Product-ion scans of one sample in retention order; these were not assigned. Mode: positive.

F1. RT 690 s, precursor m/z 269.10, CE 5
dominant: 135.24; 143.90; 156.84; 167.95; 172.84; 200.88; 212.02; 255.11; 269.09; 269.19.

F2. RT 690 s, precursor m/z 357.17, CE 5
dominant: 51.93; 111.13; 130.34; 229.80; 278.66; 331.66. intermediate: 62.51; 189.34; 227.87; 277.52.

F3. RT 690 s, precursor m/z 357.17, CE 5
dominant: 104.09; 204.02; 243.11; 325.37; 342.87. intermediate: 96.67; 106.91; 238.07; 289.00; 352.88.

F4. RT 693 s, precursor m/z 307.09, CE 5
dominant: 54.25; 55.95; 85.74; 145.07; 157.33; 219.89; 256.35; 264.12; 277.17; 293.17.

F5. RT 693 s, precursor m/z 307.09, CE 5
dominant: 167.68; 207.03; 307.09. intermediate: 127.24; 177.15; 183.97; 194.39; 261.89; 267.09; 307.23.

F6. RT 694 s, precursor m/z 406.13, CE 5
dominant: 83.72; 94.93; 95.60; 112.28; 126.87; 224.08; 278.75; 314.20; 321.74; 406.13.

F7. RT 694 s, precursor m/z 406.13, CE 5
dominant: 62.47; 90.41; 119.18; 312.79; 398.28; 406.12. intermediate: 68.10; 189.19; 304.53; 375.99.

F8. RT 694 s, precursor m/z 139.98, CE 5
dominant: 59.03; 62.38; 65.40; 98.95; 100.95. intermediate: 83.90; 100.96; 115.10; 122.19; 126.43.

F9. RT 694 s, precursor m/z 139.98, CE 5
dominant: 98.95; 99.96; 100.95; 101.73; 139.98. intermediate: 68.20; 74.20.

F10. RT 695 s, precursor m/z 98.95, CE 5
dominant: 51.44; 56.24; 61.27; 65.79; 87.81; 89.82; 95.39. intermediate: 53.44; 58.81; 96.50.

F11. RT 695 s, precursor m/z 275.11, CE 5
dominant: 201.04; 201.04. intermediate: 105.07; 127.31; 171.03; 236.84; 249.11; 265.11. minor: 131.08; 223.08.

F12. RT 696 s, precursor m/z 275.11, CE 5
dominant: 201.04. intermediate: 76.74; 105.06; 131.93; 162.87; 170.07; 171.03; 175.04; 275.10; 275.20.

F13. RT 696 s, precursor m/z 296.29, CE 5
dominant: 72.13; 89.48; 141.53; 143.97; 189.16; 205.63; 220.10; 269.63; 296.29; 296.30.

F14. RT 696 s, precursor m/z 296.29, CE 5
dominant: 296.29. intermediate: 118.11; 119.86; 138.12; 158.18; 207.83; 237.76; 276.49; 284.01; 296.29.

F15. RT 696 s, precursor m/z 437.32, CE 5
dominant: 437.32. intermediate: 105.27; 128.80; 178.88; 207.45; 224.21; 243.85; 254.64; 402.35; 402.50.

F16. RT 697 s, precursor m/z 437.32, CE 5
dominant: 335.20; 393.12; 437.32. intermediate: 272.59; 278.84; 324.17; 334.04; 334.25; 437.31; 437.66.

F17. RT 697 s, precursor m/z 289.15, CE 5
dominant: 60.77; 61.06; 92.49; 140.80; 149.12; 223.14; 245.11; 270.14; 273.85; 289.15.

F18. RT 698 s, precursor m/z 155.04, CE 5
dominant: 56.61; 61.55; 68.82; 70.66; 74.29; 77.51; 112.31; 118.13; 145.19; 155.12.

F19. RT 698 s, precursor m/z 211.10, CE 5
dominant: 61.97; 98.97; 143.07; 169.44; 208.43; 211.03; 211.19. intermediate: 177.32; 185.03.

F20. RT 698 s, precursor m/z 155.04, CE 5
dominant: 143.07. intermediate: 72.31; 77.53; 99.05; 103.25; 115.95.

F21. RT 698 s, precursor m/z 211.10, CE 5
dominant: 83.00; 92.78; 98.98; 123.11; 127.95; 136.47; 156.08; 171.03; 179.03; 211.07.

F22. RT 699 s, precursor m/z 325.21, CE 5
dominant: 63.88; 99.63; 99.90; 112.06; 325.21. intermediate: 56.25; 226.99; 239.45; 291.32; 325.20.

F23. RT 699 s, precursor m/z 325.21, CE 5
dominant: 325.21. intermediate: 126.61; 194.82; 223.07; 223.14; 254.16; 286.94; 294.68; 325.14; 325.22.

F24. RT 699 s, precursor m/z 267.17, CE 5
dominant: 98.98. intermediate: 65.83; 87.09; 155.03; 155.04; 164.30; 183.84; 213.03; 241.06; 267.17.

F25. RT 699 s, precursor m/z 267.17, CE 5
dominant: 98.98. intermediate: 87.32; 93.57; 151.08; 211.11; 265.24; 267.19. minor: 133.74; 169.10; 207.30.

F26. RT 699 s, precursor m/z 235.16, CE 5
dominant: 101.05; 235.16; 235.16. intermediate: 58.28; 78.83; 152.98; 163.64; 167.85; 183.33; 195.31.

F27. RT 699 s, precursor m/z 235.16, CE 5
dominant: 235.16. intermediate: 82.09; 121.69; 123.04; 169.12; 179.10; 182.10; 191.18; 221.15; 235.20.

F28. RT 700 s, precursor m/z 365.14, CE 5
dominant: 66.61; 68.24; 113.36; 129.25; 196.07; 205.09; 221.03; 259.54; 329.11; 365.14.

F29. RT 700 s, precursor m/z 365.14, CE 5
dominant: 196.03; 226.04; 245.36; 253.42; 253.60; 365.14. intermediate: 191.03; 202.02; 285.97; 328.31.

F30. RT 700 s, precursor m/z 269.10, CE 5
dominant: 86.83; 148.20; 269.10. intermediate: 112.04; 152.75; 169.96; 173.15; 210.54; 212.35; 234.47.

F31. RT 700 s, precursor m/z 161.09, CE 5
dominant: 161.08; 161.09; 161.13. intermediate: 102.78; 129.06; 133.06; 135.02.

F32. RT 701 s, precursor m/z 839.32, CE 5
dominant: 135.72; 320.89; 378.54; 475.48; 489.35; 625.88; 657.35; 691.03; 770.29; 839.32.

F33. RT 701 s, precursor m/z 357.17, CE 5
dominant: 115.96; 137.14; 197.04; 227.12; 237.08; 241.08; 269.66; 300.19; 315.11. intermediate: 160.89.

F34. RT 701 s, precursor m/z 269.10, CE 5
dominant: 269.09. intermediate: 68.21; 81.75; 88.78; 95.02; 155.04; 165.72; 168.08; 240.05; 269.10.

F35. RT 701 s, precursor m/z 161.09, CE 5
dominant: 59.79; 81.22; 143.08; 161.09. intermediate: 107.08; 119.08; 133.06; 154.25.

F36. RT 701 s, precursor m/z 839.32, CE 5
dominant: 839.31. intermediate: 131.07; 773.51; 785.02; 821.43; 839.33. minor: 768.75; 825.42.

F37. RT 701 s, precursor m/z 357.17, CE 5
dominant: 52.46; 87.18; 237.08; 238.09; 240.09; 241.09; 317.04; 350.04; 357.23; 357.32.

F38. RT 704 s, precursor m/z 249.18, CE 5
dominant: 133.06; 147.15; 161.09; 249.18. intermediate: 56.69; 118.85; 124.37; 129.22; 188.88; 193.04.

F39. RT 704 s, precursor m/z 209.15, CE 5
dominant: 209.15. intermediate: 121.95; 123.07; 135.11; 148.08; 149.07; 166.08; 180.67; 206.74; 209.19.

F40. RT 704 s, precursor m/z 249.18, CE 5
dominant: 118.07; 125.96; 132.00; 133.05; 133.09; 161.09; 167.05; 195.31; 209.00; 249.18.

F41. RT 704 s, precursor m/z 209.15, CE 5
dominant: 101.05; 131.08; 209.04; 209.14; 209.19. intermediate: 107.08; 149.07; 192.11; 195.13; 209.15.

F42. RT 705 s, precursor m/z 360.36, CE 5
dominant: 360.37. intermediate: 58.03; 66.29; 90.16; 145.41; 227.87; 255.36; 268.29; 285.74; 293.76.

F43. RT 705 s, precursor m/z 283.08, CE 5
dominant: 69.14; 85.02; 86.17; 156.86; 156.98; 168.86; 197.88; 217.88; 245.88; 270.74.

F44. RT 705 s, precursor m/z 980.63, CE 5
dominant: 356.30; 434.38; 524.85; 605.34; 790.16; 793.64; 807.65; 835.34; 915.84; 973.66.

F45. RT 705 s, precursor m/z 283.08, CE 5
dominant: 283.07. intermediate: 144.11; 241.06; 241.07; 243.88. minor: 129.39; 139.99; 186.02; 240.12; 241.88.

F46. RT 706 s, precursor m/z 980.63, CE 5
dominant: 149.09; 348.37; 644.94; 798.06; 815.01; 926.58; 980.63; 980.65. intermediate: 824.08; 860.59.

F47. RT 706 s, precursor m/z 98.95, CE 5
dominant: 54.76; 73.75; 74.30; 79.72; 89.33; 98.98. intermediate: 62.00; 62.93; 77.31; 86.56.

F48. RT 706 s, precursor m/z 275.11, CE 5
dominant: 135.43; 177.90; 201.04; 230.83; 232.03; 275.11. intermediate: 93.48; 140.23; 191.77; 222.79.

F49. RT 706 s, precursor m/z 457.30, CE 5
dominant: 169.09; 219.39; 236.05; 239.13; 426.27; 434.18; 457.27; 457.29. intermediate: 406.36; 457.28.

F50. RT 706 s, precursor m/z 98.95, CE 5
dominant: 50.26.

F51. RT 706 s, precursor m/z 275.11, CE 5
dominant: 201.04. intermediate: 61.13; 103.05; 123.11; 173.04; 192.31; 196.11; 241.16; 259.16; 275.11.

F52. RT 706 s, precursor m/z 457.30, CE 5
dominant: 457.30. intermediate: 149.09; 233.06; 294.13; 317.21; 377.00; 415.27; 425.27; 437.79; 449.72.

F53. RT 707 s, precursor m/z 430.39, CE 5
dominant: 311.29; 430.39; 430.40. intermediate: 198.66; 240.45; 312.30; 313.01; 341.20; 410.80; 430.41.

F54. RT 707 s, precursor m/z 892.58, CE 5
dominant: 892.57. intermediate: 105.06; 249.12; 587.13; 593.49; 645.28; 665.42; 833.40; 847.25; 867.69.

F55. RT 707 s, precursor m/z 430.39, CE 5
dominant: 311.29; 430.39. intermediate: 111.04; 339.32; 343.80. minor: 96.83; 225.10; 388.31; 414.52; 430.31.

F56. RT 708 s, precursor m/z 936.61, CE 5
dominant: 936.60. intermediate: 275.47; 302.89; 313.97; 420.22; 459.69; 676.86; 762.64; 860.12; 916.59.

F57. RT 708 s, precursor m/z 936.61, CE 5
dominant: 936.60. intermediate: 85.86; 474.71; 506.51; 561.22; 623.14; 764.67; 844.25; 875.47; 918.14.

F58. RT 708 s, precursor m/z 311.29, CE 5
dominant: 311.29. intermediate: 54.26; 101.80; 177.82; 187.00; 203.52; 249.19; 284.05; 284.17; 290.88.

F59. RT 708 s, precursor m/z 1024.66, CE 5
dominant: 87.04; 105.06; 136.39; 427.94; 542.72; 753.60; 873.87; 895.65; 937.62; 1024.67.

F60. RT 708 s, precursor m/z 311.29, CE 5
dominant: 107.22; 119.75; 250.11; 265.21; 293.21; 293.25; 311.26; 311.30. intermediate: 307.45; 311.21.

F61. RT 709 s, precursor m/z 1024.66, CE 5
dominant: 1024.66. intermediate: 102.23; 177.11; 198.97; 256.90; 699.58; 829.46; 1010.86; 1021.82; 1024.64.

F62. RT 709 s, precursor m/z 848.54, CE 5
dominant: 83.01; 119.61; 244.01; 454.98; 524.20; 642.21; 688.07; 831.51; 848.56. intermediate: 89.05.

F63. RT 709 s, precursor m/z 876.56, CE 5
dominant: 648.91; 687.25; 876.57. intermediate: 122.07; 252.63; 344.68; 413.23; 464.19; 633.36; 825.16.

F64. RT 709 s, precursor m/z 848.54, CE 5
dominant: 367.08; 727.62; 848.55. intermediate: 252.14; 310.05; 613.81; 670.32; 741.53; 756.72; 848.53.

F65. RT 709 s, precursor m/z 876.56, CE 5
dominant: 58.04; 385.82; 752.59; 791.63; 838.72; 876.55. intermediate: 95.87; 469.71; 716.55; 876.56.

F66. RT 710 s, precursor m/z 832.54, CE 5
dominant: 233.96; 257.85; 346.82; 498.95; 549.18; 654.98; 724.72; 728.75; 790.60; 832.53.

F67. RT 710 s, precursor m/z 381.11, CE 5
dominant: 100.15; 260.41; 269.62; 296.08; 328.61; 381.12. intermediate: 180.03; 319.17; 325.77; 347.69.

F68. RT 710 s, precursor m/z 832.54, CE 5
dominant: 588.26; 767.57; 832.53; 832.54; 832.63. intermediate: 488.44; 595.99; 615.02; 742.33; 806.00.

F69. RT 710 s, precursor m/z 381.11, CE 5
dominant: 184.18; 239.15; 255.06; 381.12. intermediate: 69.06; 85.27; 184.64; 262.84; 344.17; 381.35.

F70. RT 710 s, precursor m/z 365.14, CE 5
dominant: 365.14. minor: 51.07; 60.11; 88.44; 112.71; 171.96; 230.17; 233.32; 328.23; 361.18.

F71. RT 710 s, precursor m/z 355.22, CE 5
dominant: 76.42; 355.23. intermediate: 60.72; 101.70; 177.70; 241.25; 265.67; 266.90; 287.05; 325.21.

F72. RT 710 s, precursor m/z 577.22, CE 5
dominant: 191.29; 577.21; 577.22. intermediate: 214.53; 408.93; 426.25; 466.92; 519.35; 548.24; 577.20.

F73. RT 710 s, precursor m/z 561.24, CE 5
dominant: 561.24. intermediate: 343.20; 406.33; 428.77; 491.23; 556.90. minor: 263.99; 316.82; 353.55; 561.49.

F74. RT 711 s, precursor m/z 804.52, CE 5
dominant: 316.35; 484.77; 506.89; 632.29; 689.57; 777.51; 788.83; 804.50; 804.52. intermediate: 683.41.

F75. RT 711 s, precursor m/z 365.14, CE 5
dominant: 365.14. minor: 51.73; 103.76; 235.18; 255.70; 283.89; 297.92; 324.07; 365.18; 365.33.

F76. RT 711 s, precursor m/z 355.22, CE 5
dominant: 355.22; 355.23. intermediate: 53.09; 180.03; 254.11; 257.92; 268.00; 314.01; 323.22; 355.09.

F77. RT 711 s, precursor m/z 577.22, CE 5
dominant: 577.20; 577.22; 577.38. intermediate: 305.06; 369.49; 482.94; 498.74; 530.47; 538.94; 567.18.

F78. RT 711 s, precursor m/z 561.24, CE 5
dominant: 561.25. intermediate: 348.88; 348.95; 381.19; 467.24; 489.21; 536.96. minor: 519.22.

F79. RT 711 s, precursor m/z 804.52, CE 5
dominant: 804.52. intermediate: 90.20; 233.11; 516.36; 528.78; 737.81; 783.66; 804.46; 804.50.

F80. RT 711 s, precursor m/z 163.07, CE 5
dominant: 74.56; 105.03; 106.03; 163.07. intermediate: 60.68; 78.92; 92.51; 93.14; 106.59; 124.96.

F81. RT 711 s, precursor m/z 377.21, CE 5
dominant: 270.93; 283.42; 377.17; 377.20. intermediate: 182.82; 271.20; 274.85; 277.11; 321.15; 377.22.

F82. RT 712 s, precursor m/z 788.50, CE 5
dominant: 373.40; 710.58; 758.81; 762.41; 788.51. intermediate: 131.06; 445.56; 633.57; 670.76; 750.92.

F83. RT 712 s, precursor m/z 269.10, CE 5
dominant: 109.14; 212.03; 269.10. intermediate: 59.87; 60.06; 105.06; 140.00; 141.98; 175.97; 179.03.

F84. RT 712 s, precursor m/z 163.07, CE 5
dominant: 105.03; 163.07. intermediate: 77.03; 97.95; 105.43; 106.03; 123.08; 124.95; 125.96; 133.04.

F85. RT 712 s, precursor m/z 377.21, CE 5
dominant: 150.94; 221.05; 377.21. intermediate: 175.93; 238.13; 299.28; 377.05.

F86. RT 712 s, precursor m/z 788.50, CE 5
dominant: 771.48; 788.49. intermediate: 100.78; 133.08; 270.15; 516.58; 699.38; 707.98; 730.78; 788.51.

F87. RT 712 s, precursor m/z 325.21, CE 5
dominant: 325.21. intermediate: 56.25; 111.28; 139.53; 152.03; 240.26; 253.48; 269.56; 307.19; 310.07.

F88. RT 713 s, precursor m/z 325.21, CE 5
dominant: 325.21. intermediate: 100.95; 144.10; 152.06; 168.13; 236.10; 245.65; 253.37; 306.23; 309.23.

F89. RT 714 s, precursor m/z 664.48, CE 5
dominant: 253.04; 406.23; 447.00; 664.48. intermediate: 51.02; 65.36; 149.27; 203.73; 307.49; 636.83.

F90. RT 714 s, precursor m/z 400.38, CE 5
dominant: 400.39. intermediate: 111.57; 162.12; 249.95; 257.59; 266.88; 295.16; 354.46; 389.29; 400.37.

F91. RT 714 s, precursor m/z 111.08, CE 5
dominant: 98.95; 111.08. intermediate: 111.08.

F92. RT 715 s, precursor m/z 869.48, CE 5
dominant: 170.32; 407.69; 869.47. intermediate: 394.96; 490.34; 528.17; 561.76; 566.66; 707.46; 809.12.

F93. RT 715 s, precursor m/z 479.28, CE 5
dominant: 463.16; 464.34; 479.28. intermediate: 108.74; 166.08; 360.36; 401.28; 420.46; 423.97; 439.56.

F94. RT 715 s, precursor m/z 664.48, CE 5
dominant: 664.48. intermediate: 147.07; 232.32; 241.68; 255.15; 391.89; 647.46; 648.46; 664.44; 664.50.

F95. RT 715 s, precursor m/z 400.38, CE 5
dominant: 400.38. intermediate: 229.15; 251.10; 283.25; 296.10; 311.29; 311.29; 311.71; 397.85; 400.33.

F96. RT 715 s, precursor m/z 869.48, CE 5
dominant: 555.39; 676.80; 812.40; 846.38; 852.28; 859.62; 869.48.

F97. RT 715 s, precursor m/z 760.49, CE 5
dominant: 760.49. intermediate: 105.06; 134.63; 165.38; 173.13; 437.65; 534.93; 536.05; 546.75; 751.28.

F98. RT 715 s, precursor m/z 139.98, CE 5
dominant: 63.35; 66.23; 92.98; 98.95.

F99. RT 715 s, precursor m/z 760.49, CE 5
dominant: 760.48. intermediate: 177.11; 225.12; 336.54; 582.37; 663.30. minor: 409.42; 493.71; 699.43; 760.51.

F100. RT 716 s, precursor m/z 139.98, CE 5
dominant: 136.54; 140.10. intermediate: 98.95; 140.11.

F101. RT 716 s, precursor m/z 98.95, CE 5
dominant: 51.41; 60.38; 62.93; 68.30; 69.25; 73.77; 80.51. intermediate: 69.42; 69.53.

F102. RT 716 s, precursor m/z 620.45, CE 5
dominant: 620.45. intermediate: 152.18; 248.10; 258.24; 313.26; 427.04; 484.89; 578.95; 603.43; 620.47.

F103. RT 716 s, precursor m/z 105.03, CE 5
dominant: 63.71.

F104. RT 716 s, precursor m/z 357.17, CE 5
dominant: 142.07; 206.53; 237.06; 239.09; 258.51; 320.93; 357.16; 357.17; 357.30. intermediate: 329.10.

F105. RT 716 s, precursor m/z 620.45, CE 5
dominant: 620.46. intermediate: 89.05; 247.02; 325.18; 333.14; 388.69; 399.65; 437.89; 449.33; 620.44.

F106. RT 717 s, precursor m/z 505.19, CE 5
dominant: 403.83; 505.19. intermediate: 197.77; 246.25; 265.18; 273.25; 409.09; 437.66; 468.38; 471.40.

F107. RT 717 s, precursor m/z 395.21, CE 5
dominant: 299.17; 395.21. intermediate: 96.98; 125.09; 228.99; 233.22; 290.74; 292.91; 326.94; 395.25.

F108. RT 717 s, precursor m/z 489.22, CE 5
dominant: 489.21. minor: 117.56; 149.04; 159.63; 196.01; 234.19; 236.88; 395.19; 482.23; 482.85.

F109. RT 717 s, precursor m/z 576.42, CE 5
dominant: 576.43. intermediate: 559.39. minor: 88.21; 234.19; 265.42; 281.09; 488.47; 548.07; 576.25; 576.26.

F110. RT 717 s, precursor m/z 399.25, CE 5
dominant: 299.16; 399.25. intermediate: 145.04; 145.10; 197.03; 199.07; 253.66; 292.10; 335.21; 399.20.

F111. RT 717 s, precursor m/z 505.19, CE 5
dominant: 505.19. intermediate: 505.21. minor: 65.96; 70.32; 201.17; 214.28; 383.77; 418.95; 467.10; 505.15.

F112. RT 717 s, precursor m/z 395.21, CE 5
dominant: 155.83; 225.11; 299.16. intermediate: 83.08; 155.13; 238.14; 278.48; 349.23; 381.94; 395.22.

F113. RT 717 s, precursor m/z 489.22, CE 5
dominant: 489.21. minor: 55.40; 179.82; 306.91; 349.13; 429.36; 429.75; 433.65; 452.89; 489.50.

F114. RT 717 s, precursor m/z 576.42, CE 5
dominant: 576.42. intermediate: 559.39. minor: 121.06; 175.12; 278.22; 365.28; 485.75; 545.70; 561.40; 571.92.

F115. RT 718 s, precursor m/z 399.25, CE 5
dominant: 399.25. intermediate: 56.29; 165.09; 199.07; 299.16; 299.16. minor: 163.11; 181.03; 200.99; 271.15.

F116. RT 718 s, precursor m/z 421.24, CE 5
dominant: 421.24. minor: 123.88; 140.19; 232.21; 251.84; 267.57; 268.70; 321.14; 363.16; 378.17.

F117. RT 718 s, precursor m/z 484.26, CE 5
dominant: 395.21; 484.26. intermediate: 225.10; 225.11; 303.52; 347.81; 395.22; 396.21; 397.21. minor: 468.23.

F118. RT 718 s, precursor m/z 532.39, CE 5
dominant: 532.40. intermediate: 205.19; 255.02; 255.03; 404.24; 515.36. minor: 165.08; 192.15; 205.06; 277.21.

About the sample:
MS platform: Waters SYNAPT G2-S
